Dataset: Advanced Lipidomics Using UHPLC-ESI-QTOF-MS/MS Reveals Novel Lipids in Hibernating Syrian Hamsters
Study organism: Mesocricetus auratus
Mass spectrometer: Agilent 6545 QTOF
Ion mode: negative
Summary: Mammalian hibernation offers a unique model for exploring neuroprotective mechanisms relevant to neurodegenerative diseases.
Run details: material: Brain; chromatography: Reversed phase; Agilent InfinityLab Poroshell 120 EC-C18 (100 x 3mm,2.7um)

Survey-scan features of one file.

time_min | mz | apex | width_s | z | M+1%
12.61 | 931.719 | 6.4e2 | 6 | - | -
12.61 | 783.683 | 5.9e2 | 5 | - | -
12.61 | 780.707 | 1.1e3 | 6 | 1 | 69
12.61 | 607.566 | 7.4e2 | 7 | - | -
12.61 | 713.641 | 1.5e3 | 3 | 1 | 48
12.61 | 551.027 | 1.3e3 | 2 | - | -
12.61 | 686.620 | 7.7e2 | 4 | 1 | 57
12.61 | 756.663 | 6.9e2 | 7 | - | -
12.62 | 764.638 | 6.8e2 | 4 | - | -
12.62 | 278.186 | 8.7e2 | 13 | - | -
12.63 | 470.278 | 1.6e3 | 57 | - | -
12.63 | 807.670 | 1.2e3 | 8 | 1 | 82
12.63 | 760.657 | 6.7e2 | 5 | 1 | 66
12.63 | 1006.826 | 6.9e2 | 7 | 1 | 69
12.63 | 731.648 | 6.7e2 | 5 | - | -
12.64 | 724.680 | 1.4e3 | 5 | - | -
12.64 | 757.666 | 1.4e3 | 5 | 1 | 62
12.64 | 680.655 | 1.4e3 | 4 | 1 | 45
12.64 | 812.653 | 1.1e3 | 3 | - | -
12.64 | 725.642 | 5.9e2 | 4 | - | -
12.64 | 692.656 | 6.1e2 | 3 | - | -
12.64 | 722.665 | 1.7e3 | 4 | 1 | 59
12.64 | 551.020 | 1.3e3 | 2 | - | -
12.64 | 730.644 | 1.1e3 | 5 | - | -
12.65 | 1016.803 | 1.3e3 | 3 | 1 | 78
12.67 | 362.981 | 8.9e2 | 7 | - | -
12.67 | 483.304 | 6.5e2 | 6 | - | -
12.67 | 280.977 | 6.5e2 | 4 | - | -
12.68 | 457.276 | 1.0e3 | 49 | - | -
12.68 | 325.149 | 6.1e2 | 31 | - | -
12.68 | 872.636 | 6.8e2 | 17 | - | -
12.69 | 306.218 | 7.4e2 | 9 | - | -
12.69 | 994.818 | 2.8e3 | 3 | 1 | 65
12.69 | 669.559 | 1.9e3 | 5 | - | -
12.69 | 494.501 | 1.9e3 | 4 | - | -
12.69 | 1018.818 | 1.3e3 | 4 | 1 | 70
12.69 | 1020.834 | 2.0e3 | 4 | 1 | 62
12.69 | 1049.793 | 5.9e2 | 3 | - | -
12.70 | 327.180 | 6.7e2 | 5 | - | -
12.70 | 992.804 | 3.6e3 | 4 | 1 | 60
12.70 | 1060.830 | 6.2e2 | 3 | 1 | 84
12.71 | 633.017 | 9.7e2 | 22 | - | -
12.71 | 670.562 | 7.4e2 | 4 | - | -
12.71 | 671.559 | 7.3e2 | 5 | - | -
12.71 | 1048.791 | 7.2e2 | 3 | - | -
12.72 | 821.686 | 8.4e2 | 11 | - | -
12.72 | 551.022 | 1.4e3 | 5 | - | -
12.72 | 475.174 | 5.8e2 | 8 | - | -
12.73 | 713.585 | 1.4e3 | 4 | 1 | 47
12.73 | 353.202 | 5.8e2 | 42 | - | -
12.74 | 763.644 | 1.9e3 | 3 | 1 | 57
12.74 | 753.566 | 1.0e3 | 80 | - | -
12.74 | 470.301 | 7.1e2 | 3 | - | -
12.74 | 687.568 | 7.0e2 | 4 | - | -
12.74 | 711.614 | 2.9e3 | 4 | 1 | 47
12.75 | 718.589 | 2.2e3 | 142 | - | -
12.75 | 715.586 | 6.4e2 | 6 | - | -
12.75 | 449.328 | 2.6e3 | 221 | 1 | 40
12.76 | 483.303 | 6.5e2 | 6 | - | -
12.76 | 863.690 | 6.6e2 | 4 | 1 | 71
12.76 | 794.723 | 6.0e2 | 6 | 1 | 55
12.76 | 446.967 | 5.9e2 | 6 | - | -
12.77 | 725.685 | 9.4e2 | 7 | - | -
12.77 | 1449.974 | 7.1e2 | 3 | - | -
12.78 | 1427.992 | 7.7e2 | 4 | 1 | 123
12.78 | 101.002 | 7.3e2 | 14 | - | -
12.78 | 822.687 | 6.3e2 | 12 | - | -
12.79 | 720.686 | 6.1e2 | 3 | - | -
12.79 | 738.696 | 2.2e3 | 5 | 1 | 57
12.79 | 774.673 | 9.9e2 | 4 | 1 | 73
12.79 | 801.692 | 8.8e2 | 3 | - | -
12.79 | 724.681 | 1.9e3 | 5 | - | -
12.79 | 694.671 | 1.9e3 | 3 | 1 | 41
12.79 | 1010.814 | 1.7e3 | 4 | 1 | 60
12.79 | 551.028 | 1.5e3 | 6 | - | -
12.80 | 768.708 | 2.2e3 | 6 | 1 | 56
12.81 | 890.702 | 1.8e3 | 4 | 1 | 66
12.81 | 239.067 | 1.7e3 | 13 | - | -
12.81 | 736.681 | 1.2e3 | 4 | 1 | 61
12.81 | 551.009 | 1.2e3 | 3 | - | -
12.82 | 771.682 | 7.5e2 | 5 | - | -
12.83 | 187.097 | 7.2e2 | 28 | - | -
12.83 | 809.580 | 6.6e2 | 63 | - | -
12.84 | 551.022 | 1.3e3 | 2 | - | -
12.84 | 1044.834 | 7.0e2 | 4 | 1 | 72
12.85 | 983.994 | 6.2e2 | 15 | - | -
12.85 | 754.568 | 6.5e2 | 43 | - | -
12.85 | 707.619 | 6.2e2 | 4 | - | -
12.87 | 1060.874 | 7.0e2 | 5 | - | -
12.87 | 551.009 | 1.5e3 | 1 | - | -
12.88 | 337.235 | 2.0e3 | 279 | - | -
12.88 | 508.517 | 1.6e3 | 5 | 2 | 35
12.89 | 471.280 | 6.1e2 | 42 | - | -
12.90 | 1034.860 | 9.1e2 | 6 | 1 | 73
12.91 | 751.645 | 1.0e3 | 5 | - | -
12.91 | 1048.867 | 6.0e2 | 5 | - | -
12.91 | 313.166 | 5.9e2 | 5 | - | -
12.92 | 690.998 | 6.4e2 | 34 | - | -
12.92 | 808.738 | 8.6e2 | 5 | 1 | 62
12.93 | 551.025 | 1.4e3 | 9 | - | -
12.93 | 983.019 | 1.4e3 | 1 | - | -
12.93 | 741.671 | 6.1e2 | 4 | - | -
12.94 | 1022.847 | 1.1e3 | 4 | 1 | 44
12.94 | 1021.838 | 1.0e3 | 5 | - | -
12.94 | 835.702 | 7.8e2 | 8 | - | -
12.95 | 786.701 | 6.8e2 | 4 | - | -
12.95 | 738.697 | 3.5e3 | 5 | 1 | 54
12.95 | 1020.835 | 1.5e3 | 4 | - | -
12.95 | 836.700 | 8.4e2 | 5 | - | -
12.96 | 994.820 | 3.1e3 | 3 | 1 | 64
12.96 | 758.677 | 9.6e2 | 5 | 1 | 58
12.97 | 785.699 | 1.6e3 | 4 | - | -
12.97 | 708.686 | 6.5e2 | 5 | - | -
12.97 | 353.202 | 6.4e2 | 21 | - | -
12.97 | 752.570 | 9.0e2 | 70 | - | -
12.97 | 456.280 | 7.4e2 | 7 | - | -
12.97 | 722.700 | 7.1e2 | 4 | - | -
12.98 | 327.183 | 5.9e2 | 18 | - | -
12.98 | 101.060 | 5.8e2 | 4 | - | -
12.99 | 217.003 | 1.7e3 | 72 | - | -
12.99 | 313.166 | 7.2e2 | 8 | - | -
12.99 | 118.040 | 6.0e2 | 7 | - | -
12.99 | 1456.024 | 7.6e2 | 4 | 1 | 100
12.99 | 834.754 | 6.5e2 | 3 | 1 | 51
13.00 | 433.318 | 7.7e2 | 11 | - | -
13.01 | 747.650 | 7.3e2 | 4 | 1 | 61
13.01 | 721.634 | 1.8e3 | 5 | - | -
13.01 | 876.812 | 7.9e2 | 4 | 1 | 58
13.02 | 983.019 | 1.2e3 | 2 | - | -
13.02 | 860.770 | 9.3e2 | 4 | 1 | 72
13.03 | 722.638 | 8.6e2 | 5 | - | -
13.03 | 482.321 | 9.7e2 | 46 | - | -
13.04 | 751.567 | 1.5e3 | 62 | - | -
13.06 | 551.021 | 1.3e3 | 2 | - | -
13.07 | 779.590 | 3.2e3 | 84 | - | -
13.08 | 739.645 | 8.0e2 | 5 | - | -
13.09 | 765.660 | 1.6e3 | 5 | 1 | 51
13.09 | 522.533 | 8.2e2 | 7 | - | -
13.10 | 96.960 | 5.8e2 | 40 | - | -
13.12 | 521.529 | 2.6e3 | 4 | - | -
13.12 | 729.674 | 6.0e2 | 5 | - | -
13.13 | 83.011 | 5.8e2 | 3 | - | -
13.13 | 796.739 | 2.0e3 | 6 | 1 | 60
13.13 | 799.713 | 9.5e2 | 3 | - | -
13.13 | 722.702 | 7.5e2 | 4 | - | -
13.14 | 752.712 | 2.1e3 | 5 | 1 | 48
13.15 | 427.018 | 1.6e3 | 336 | - | -
13.15 | 509.020 | 6.6e2 | 18 | - | -
13.16 | 113.022 | 9.4e2 | 11 | - | -
13.16 | 764.713 | 8.9e2 | 5 | - | -
13.17 | 1088.905 | 1.8e3 | 4 | 1 | 69
13.18 | 242.176 | 6.5e2 | 15 | - | -
13.19 | 1037.878 | 6.5e2 | 5 | 1 | 55
13.19 | 619.033 | 6.5e2 | 55 | - | -
13.20 | 732.982 | 7.5e2 | 29 | - | -
13.21 | 313.166 | 7.4e2 | 8 | - | -
13.22 | 551.009 | 1.7e3 | 5 | - | -
13.23 | 1062.890 | 1.7e3 | 9 | 1 | 73
13.23 | 877.796 | 8.8e2 | 5 | 1 | 64
13.23 | 880.996 | 6.2e2 | 23 | - | -
13.25 | 1022.851 | 1.0e3 | 4 | 1 | 73
13.26 | 1036.874 | 8.8e2 | 11 | - | -
13.26 | 327.183 | 6.9e2 | 8 | - | -
13.26 | 292.202 | 6.6e2 | 21 | - | -
13.26 | 861.675 | 1.1e3 | 4 | 1 | 86
13.26 | 341.269 | 5.9e2 | 23 | - | -
13.30 | 551.026 | 1.7e3 | 28 | - | -
13.31 | 769.703 | 7.7e2 | 4 | 1 | 63
13.31 | 1035.991 | 6.8e2 | 9 | - | -
13.31 | 715.019 | 7.6e2 | 34 | - | -
13.32 | 766.728 | 2.9e3 | 5 | 1 | 58
13.32 | 535.545 | 1.7e3 | 7 | - | -
13.33 | 810.755 | 2.6e3 | 6 | 1 | 59
13.33 | 353.202 | 6.2e2 | 12 | - | -
13.33 | 305.057 | 5.8e2 | 2 | - | -
13.33 | 865.760 | 7.2e2 | 4 | - | -
13.33 | 862.786 | 2.5e3 | 4 | 1 | 69
13.33 | 786.709 | 6.0e2 | 8 | - | -
13.34 | 605.021 | 7.2e2 | 29 | - | -
13.34 | 536.548 | 6.2e2 | 7 | - | -
13.34 | 551.009 | 1.3e3 | 3 | - | -
13.34 | 813.729 | 1.1e3 | 4 | 1 | 50
13.35 | 1038.891 | 7.7e2 | 5 | - | -
13.36 | 341.198 | 5.9e2 | 19 | - | -
13.36 | 888.801 | 1.7e3 | 4 | 1 | 63
13.36 | 1064.906 | 1.1e3 | 6 | - | -
13.37 | 983.000 | 1.6e3 | 2 | - | -
13.37 | 523.034 | 1.2e3 | 69 | - | -
13.37 | 904.844 | 8.8e2 | 5 | 1 | 74
13.38 | 1065.909 | 6.5e2 | 7 | - | -
13.38 | 413.038 | 8.0e2 | 13 | - | -
13.40 | 898.962 | 5.9e2 | 15 | - | -
13.40 | 313.166 | 6.7e2 | 11 | - | -
13.45 | 353.200 | 6.3e2 | 3 | - | -
13.49 | 1038.890 | 7.4e2 | 4 | 1 | 87
13.50 | 93.034 | 6.5e2 | 7 | - | -
13.52 | 780.744 | 1.6e3 | 6 | - | -
13.52 | 327.182 | 8.0e2 | 37 | - | -
13.53 | 551.009 | 1.3e3 | 3 | - | -
13.53 | 781.747 | 7.2e2 | 6 | - | -
